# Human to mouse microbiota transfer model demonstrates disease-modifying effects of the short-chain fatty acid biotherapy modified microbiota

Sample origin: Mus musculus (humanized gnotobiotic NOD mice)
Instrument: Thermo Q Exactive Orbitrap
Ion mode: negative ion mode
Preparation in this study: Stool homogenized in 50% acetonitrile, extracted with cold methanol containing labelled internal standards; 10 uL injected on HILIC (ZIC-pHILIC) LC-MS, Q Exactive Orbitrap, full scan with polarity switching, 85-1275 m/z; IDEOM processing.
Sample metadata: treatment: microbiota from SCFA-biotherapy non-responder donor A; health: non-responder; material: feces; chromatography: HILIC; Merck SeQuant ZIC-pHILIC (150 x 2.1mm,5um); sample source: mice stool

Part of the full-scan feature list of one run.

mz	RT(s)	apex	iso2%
201.0768	458	2.6e6	-
266.1034	458	2.5e6	-
219.0873	458	2.5e6	-
354.1192	458	2.5e6	-
287.1510	458	2.5e6	-
349.1402	458	2.4e6	-
271.6261	458	2.4e6	-
479.2389	458	2.4e6	-
445.1139	458	2.4e6	-
189.0767	458	2.3e6	-
352.1040	458	2.2e6	-
203.0834	458	2.2e6	-
134.0471	458	2.2e6	-
144.0665	458	2.2e6	-
320.1138	458	2.1e6	-
364.1044	458	2.1e6	-
192.0667	458	2.0e6	-
154.0511	458	2.0e6	-
301.1073	458	2.0e6	-
573.7748	458	2.0e6	-
280.1188	458	1.9e6	-
353.1720	458	1.9e6	-
322.0932	458	1.9e6	-
621.2666	458	1.9e6	-
360.1092	458	1.9e6	-
340.1041	458	1.9e6	-
339.0717	458	1.8e6	-
267.0873	458	1.8e6	-
123.0451	458	1.7e6	-
554.2816	458	1.7e6	-
410.1453	458	1.7e6	-
305.0683	458	1.7e6	-
290.0684	458	1.7e6	-
87.0087	458	1.6e6	-
230.1034	458	1.6e6	-
489.2367	458	1.6e6	-
420.1302	458	1.6e6	-
297.1459	458	1.6e6	-
429.2010	458	1.5e6	-
342.1187	458	1.5e6	-
414.1407	458	1.5e6	-
217.1081	458	1.5e6	-
328.1030	458	1.5e6	-
265.1195	458	1.4e6	-
345.1353	458	1.3e6	-
401.1076	458	1.3e6	-
436.1263	458	1.3e6	-
368.1349	459	2.6e6	-
296.1137	459	2.6e6	-
308.0769	459	2.6e6	-
195.0861	459	2.6e6	-
350.0880	459	2.5e6	-
236.0915	459	2.5e6	-
282.0977	459	2.5e6	-
366.1191	459	2.5e6	-
306.0979	459	2.5e6	-
215.6175	459	2.5e6	-
222.0770	459	2.5e6	-
260.6153	459	2.4e6	-
248.0927	459	2.4e6	-
422.2642	459	2.4e6	-
547.2762	459	2.3e6	-
348.1086	459	2.3e6	-
397.1125	459	2.3e6	-
214.6097	459	2.3e6	-
212.0926	459	2.3e6	-
349.0930	459	2.3e6	-
315.0516	459	2.2e6	-
581.2778	459	2.2e6	-
393.1938	459	2.2e6	-
365.1350	459	2.2e6	-
233.1028	459	2.2e6	-
300.1088	459	2.2e6	-
159.0299	459	2.1e6	-
170.0823	459	2.1e6	-
430.2260	459	2.1e6	-
320.1345	459	2.1e6	-
293.0675	459	2.1e6	-
393.2645	459	2.1e6	-
208.0615	459	2.1e6	-
279.1351	459	2.0e6	-
265.0717	459	2.0e6	-
237.0770	459	2.0e6	-
502.3251	459	2.0e6	-
153.0558	459	2.0e6	-
154.0624	459	1.9e6	-
202.0180	459	1.9e6	-
379.2490	459	1.9e6	-
228.6343	459	1.9e6	-
411.2379	459	1.9e6	-
339.1559	459	1.8e6	-
361.0933	459	1.8e6	-
171.0663	459	1.8e6	-
298.0931	459	1.8e6	-
339.1077	459	1.8e6	-
225.1132	459	1.8e6	-
245.1032	459	1.8e6	-
266.1272	459	1.7e6	-
363.1799	459	1.7e6	-
475.1255	459	1.7e6	-
137.0244	459	1.7e6	-
326.1245	459	1.7e6	-
425.2171	459	1.7e6	-
284.0776	459	1.7e6	-
259.1189	459	1.7e6	-
213.0874	459	1.6e6	-
371.0980	459	1.5e6	-
145.0506	459	1.5e6	-
200.0929	459	1.5e6	-
258.0983	459	1.5e6	-
264.6238	459	1.4e6	-
89.0243	459	1.4e6	-
116.0716	459	1.4e6	-
279.0871	459	1.4e6	-
421.1607	459	1.4e6	-
210.0878	459	1.3e6	-
197.0820	459	1.3e6	-
141.0557	459	1.3e6	-
229.1081	459	1.3e6	-
276.6383	459	1.2e6	-
365.0874	460	2.6e6	-
260.1141	460	2.3e6	-
225.0407	460	2.3e6	-
182.0459	460	2.3e6	-
292.0828	460	2.2e6	-
222.0891	460	2.2e6	-
262.0724	460	2.2e6	-
244.0834	460	2.2e6	-
216.0777	460	2.1e6	-
247.1188	460	2.0e6	-
276.0875	460	1.9e6	-
373.1125	460	1.8e6	-
303.0724	460	1.8e6	-
115.0399	460	1.8e6	-
215.0926	460	1.7e6	-
272.1613	460	1.7e6	-
207.0666	460	1.6e6	-
131.0348	460	1.6e6	-
231.0875	460	1.5e6	-
229.1449	460	1.5e6	-
235.0718	460	1.3e6	-
408.1289	460	1.3e6	-
293.1146	460	1.3e6	-
435.8637	460	1.2e6	-
304.5711	461	2.4e6	-
285.0979	461	2.3e6	-
255.0513	461	2.2e6	-
266.0669	461	2.1e6	-
367.8425	461	2.0e6	-
277.0714	461	2.0e6	-
401.2179	461	1.8e6	-
329.0848	461	1.5e6	-
389.1241	461	1.5e6	-
310.1288	462	1.6e6	-
168.0302	462	1.6e6	-
316.0829	462	1.6e6	-
94.0296	462	1.5e6	-
167.0462	462	1.4e6	-
345.0980	462	1.4e6	-
157.0698	462	1.2e6	-
263.0230	462	1.1e6	-
247.0823	463	2.1e6	-
332.0442	463	1.2e6	-
178.0258	463	1.2e6	-
289.0631	464	2.3e6	-
147.0658	464	1.4e6	-
253.1305	464	1.3e6	-
307.0834	464	1.1e6	-
282.1107	465	5.7e5	-
237.0879	466	8.0e5	-
274.0755	466	7.0e5	-
260.0779	467	1.6e6	-
387.1294	467	7.1e5	-
232.0725	467	6.6e5	-
281.1260	467	6.0e5	-
363.1450	467	5.8e5	-
191.0826	467	5.5e5	-
255.0987	467	4.5e5	-
114.9362	468	8.7e5	-
241.1080	468	7.2e5	-
491.1247	468	5.6e5	-
239.1035	469	8.2e5	-
207.0770	469	5.0e5	-
218.0667	469	4.1e5	-
204.0591	470	1.3e6	-
459.1285	470	9.6e5	-
236.1066	470	5.7e5	-
313.1059	470	5.4e5	-
251.6137	470	3.1e5	-
181.0689	471	1.1e6	-
251.0768	471	6.0e5	-
288.0595	472	2.4e6	-
189.0556	472	6.3e5	-
256.2362	472	5.0e5	-
204.0777	472	4.8e5	-
233.0455	472	4.8e5	-
348.1082	472	4.2e5	-
292.1187	472	4.0e5	-
274.0934	472	3.8e5	-
362.0892	472	3.6e5	-
